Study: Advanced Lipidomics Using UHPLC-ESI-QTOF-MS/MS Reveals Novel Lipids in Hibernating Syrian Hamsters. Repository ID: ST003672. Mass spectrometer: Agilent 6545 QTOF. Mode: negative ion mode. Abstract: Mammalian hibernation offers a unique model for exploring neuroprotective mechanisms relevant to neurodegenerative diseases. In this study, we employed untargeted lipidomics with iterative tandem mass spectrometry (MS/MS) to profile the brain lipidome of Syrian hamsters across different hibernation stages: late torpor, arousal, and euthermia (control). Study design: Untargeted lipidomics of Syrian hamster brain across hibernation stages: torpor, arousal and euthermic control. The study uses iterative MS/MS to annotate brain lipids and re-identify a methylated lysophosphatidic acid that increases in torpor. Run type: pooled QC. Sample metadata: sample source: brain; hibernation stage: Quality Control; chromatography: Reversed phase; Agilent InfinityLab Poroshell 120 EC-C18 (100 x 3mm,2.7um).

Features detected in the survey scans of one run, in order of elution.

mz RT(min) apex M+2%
860.924 16.49 1.1e3 -
482.297 16.51 8.6e2 -
704.986 16.52 8.8e2 -
239.127 16.52 7.7e2 -
146.964 16.53 2.7e3 -
758.023 16.56 9.2e2 -
472.002 16.57 1.4e3 -
194.081 16.57 7.6e2 -
180.922 16.58 8.0e2 -
595.540 16.59 7.4e2 -
322.966 16.60 1.7e3 -
482.297 16.61 7.5e2 -
900.943 16.64 1.2e3 -
242.175 16.65 1.1e3 -
773.005 16.65 1.1e3 -
858.949 16.65 7.9e2 -
181.991 16.67 7.6e2 -
355.284 16.70 8.0e2 -
482.296 16.73 7.9e2 -
503.205 16.74 9.0e2 -
446.978 16.75 8.3e2 -
828.979 16.75 7.8e2 -
241.179 16.78 7.8e2 -
842.961 16.80 8.2e2 -
482.320 16.81 1.0e3 -
489.189 16.84 1.0e3 -
734.962 16.84 9.3e2 -
872.949 16.85 7.9e2 -
591.021 16.86 8.8e2 -
195.024 16.86 7.8e2 -
495.040 16.88 1.0e3 -
540.980 16.88 8.1e2 -
557.176 16.88 7.9e2 -
101.001 16.89 1.1e3 -
648.029 16.90 8.1e2 -
200.946 16.91 7.6e2 -
180.015 16.92 8.3e2 -
444.983 16.95 1.8e3 -
313.166 16.95 1.2e3 -
778.591 16.97 1.0e3 -
693.971 16.98 8.9e2 -
387.217 16.98 7.7e2 -
485.001 16.99 1.8e3 -
692.968 17.00 1.5e3 -
565.024 17.01 3.1e3 -
605.023 17.01 1.3e3 -
353.202 17.02 1.3e3 -
373.202 17.02 9.6e2 -
773.003 17.04 1.0e3 -
551.008 17.06 3.3e3 -
157.086 17.06 7.5e2 -
663.002 17.09 8.1e2 -
340.202 17.10 3.6e3 -
471.032 17.11 7.8e2 -
421.202 17.12 1.4e3 -
446.962 17.16 1.1e3 -
820.908 17.17 9.1e2 -
341.198 17.19 8.9e2 -
185.117 17.23 8.1e2 -
138.019 17.24 7.6e2 -
327.182 17.25 1.6e3 -
551.008 17.27 3.3e3 -
101.001 17.29 1.3e3 -
482.314 17.29 8.3e2 -
554.004 17.29 7.5e2 -
940.953 17.30 1.2e3 -
513.020 17.31 7.7e2 -
139.005 17.31 7.5e2 -
605.040 17.34 7.7e2 -
407.186 17.37 2.0e3 -
776.960 17.39 8.6e2 -
341.198 17.42 1.2e3 -
818.948 17.42 8.6e2 -
362.980 17.45 1.6e3 -
185.081 17.46 1.3e3 -
319.015 17.46 1.1e3 -
488.969 17.50 8.3e2 -
832.930 17.50 8.1e2 -
512.019 17.50 2.2e3 -
804.935 17.51 9.8e2 -
689.015 17.52 1.4e3 -
774.969 17.53 2.2e3 -
482.297 17.54 9.4e2 -
790.946 17.54 8.9e2 -
806.987 17.55 1.2e3 -
896.985 17.58 1.4e3 -
898.962 17.58 1.2e3 -
580.996 17.58 7.4e2 -
605.024 17.60 1.1e3 -
687.023 17.60 9.2e2 -
101.001 17.61 1.2e3 -
313.166 17.63 1.1e3 -
265.007 17.64 2.3e3 -
224.022 17.64 9.4e2 -
185.117 17.64 7.5e2 -
225.993 17.65 7.5e2 -
818.949 17.66 7.9e2 -
139.004 17.67 8.6e2 -
401.018 17.67 7.8e2 -
101.001 17.69 1.3e3 -
734.961 17.70 9.7e2 -
353.203 17.70 1.0e3 -
241.179 17.71 8.3e2 -
404.970 17.73 8.7e2 -
137.024 17.73 7.8e2 -
482.320 17.75 9.2e2 -
277.027 17.76 2.3e3 -
732.982 17.78 1.9e3 -
183.004 17.79 2.7e3 -
595.994 17.79 1.3e3 -
773.005 17.82 1.1e3 -
580.996 17.82 8.8e2 -
305.055 17.83 9.6e2 -
101.001 17.85 1.1e3 -
858.948 17.85 7.6e2 -
486.972 17.87 2.2e3 -
237.080 17.88 1.1e3 -
940.951 17.88 8.5e2 -
788.961 17.88 7.5e2 -
813.007 17.90 1.8e3 -
571.192 17.90 7.6e2 -
856.973 17.90 1.9e3 -
348.013 17.90 1.1e3 -
647.027 17.92 3.0e3 -
759.999 17.92 8.0e2 -
895.009 17.93 1.3e3 -
605.022 17.93 1.3e3 -
132.922 17.94 3.0e3 -
608.992 17.94 2.0e3 -
729.026 17.94 1.8e3 -
121.029 17.94 1.7e3 -
567.004 17.94 7.9e2 -
221.003 17.94 7.8e2 -
429.013 17.95 5.8e3 -
633.029 17.95 1.9e3 -
882.981 17.95 1.2e3 -
828.979 17.95 8.5e2 -
591.022 17.95 7.7e2 -
551.024 17.95 5.4e3 -
814.988 17.95 2.2e3 -
690.998 17.95 1.6e3 -
844.949 17.95 1.5e3 -
880.997 17.95 1.3e3 -
839.025 17.95 1.3e3 -
757.020 17.96 5.3e3 -
923.005 17.96 4.5e3 -
924.979 17.96 3.7e3 -
884.964 17.96 2.9e3 -
964.993 17.96 2.1e3 -
1088.983 17.96 1.5e3 -
938.989 17.96 1.3e3 -
1170.987 17.96 1.2e3 -
1128.995 17.96 1.2e3 -
1046.994 17.96 1.2e3 -
554.978 17.96 9.9e2 -
1252.990 17.96 8.5e2 -
1262.856 17.96 8.1e2 -
842.965 17.96 7.9e2 -
471.032 17.96 7.8e2 -
678.969 17.96 7.7e2 -
635.008 17.97 2.2e3 -
1006.981 17.97 9.7e2 -
676.996 17.97 9.6e2 -
472.975 17.97 9.4e2 -
139.022 17.97 8.4e2 -
862.969 17.97 8.0e2 -
341.108 17.97 7.6e2 -
596.967 17.97 7.5e2 -
738.977 17.97 7.4e2 -
184.896 17.98 3.3e3 -
842.591 17.98 2.1e3 -
471.002 17.98 2.0e3 -
844.606 17.98 1.6e3 -
780.966 17.98 1.5e3 -
388.998 17.98 1.5e3 -
430.986 17.98 1.2e3 -
512.990 17.98 1.2e3 -
131.034 17.98 1.2e3 -
870.624 17.98 1.1e3 -
101.002 17.98 1.1e3 -
348.983 17.98 1.0e3 -
266.981 17.98 8.7e2 -
181.070 17.98 8.3e2 -
101.061 17.98 7.7e2 -
111.044 17.98 7.4e2 -
594.992 17.98 7.4e2 -
1020.025 17.99 3.3e3 -
410.966 17.99 2.6e3 -
698.963 17.99 2.3e3 -
656.975 17.99 2.1e3 -
553.005 17.99 2.0e3 -
759.000 17.99 1.7e3 -
187.096 17.99 1.6e3 -
204.972 17.99 1.4e3 -
816.575 17.99 1.3e3 -
188.898 17.99 1.1e3 -
186.897 17.99 1.1e3 -
904.955 17.99 8.7e2 -
390.891 17.99 8.1e2 -
308.888 17.99 7.9e2 -
842.894 17.99 7.8e2 -
554.897 17.99 7.4e2 -
116.928 18.00 5.8e3 -
123.968 18.00 3.4e3 -
492.969 18.00 2.7e3 -
574.972 18.00 2.5e3 -
306.995 18.00 2.5e3 -
1039.925 18.00 1.6e3 -
142.940 18.00 1.3e3 -
616.961 18.00 1.2e3 -
328.964 18.00 1.1e3 -
224.911 18.00 1.0e3 -
680.915 18.00 9.4e2 -
762.920 18.00 9.2e2 -
822.954 18.00 8.9e2 -
185.898 18.00 8.6e2 -
120.923 18.00 2.8e3 -
117.019 18.00 1.8e3 -
268.928 18.00 1.4e3 -
446.957 18.00 1.2e3 -
145.049 18.00 7.8e2 -
598.913 18.00 7.6e2 -
126.058 18.01 5.6e3 -
187.014 18.01 1.7e3 -
249.067 18.01 8.0e2 -
200.945 18.02 2.7e3 -
282.949 18.02 2.5e3 -
364.951 18.02 1.6e3 -
106.989 18.02 1.6e3 -
528.958 18.02 1.6e3 -
610.966 18.02 1.4e3 -
186.018 18.02 8.3e2 -
734.950 18.02 8.3e2 -
214.049 18.02 7.5e2 -
149.979 18.03 1.7e3 -
215.046 18.03 1.4e3 -
222.790 18.03 9.3e2 -
260.873 18.03 8.7e2 -
224.788 18.03 7.7e2 -
151.995 18.04 6.2e3 -
228.938 18.04 2.4e3 -
172.998 18.04 1.8e3 -
176.843 18.04 1.3e3 -
180.839 18.04 1.2e3 -
150.999 18.04 9.7e2 -
193.004 18.04 8.9e2 -
178.842 18.05 2.1e3 -
465.307 18.05 8.4e2 -
184.944 18.06 3.2e3 -
114.999 18.06 9.1e2 -
244.911 18.07 1.0e3 -
182.947 18.08 7.8e2 -
111.004 18.11 2.2e3 -
469.006 18.11 8.6e2 -
110.007 18.15 1.3e3 -
180.975 18.50 9.2e2 -
469.028 18.68 8.8e2 -
169.984 18.90 7.5e2 -
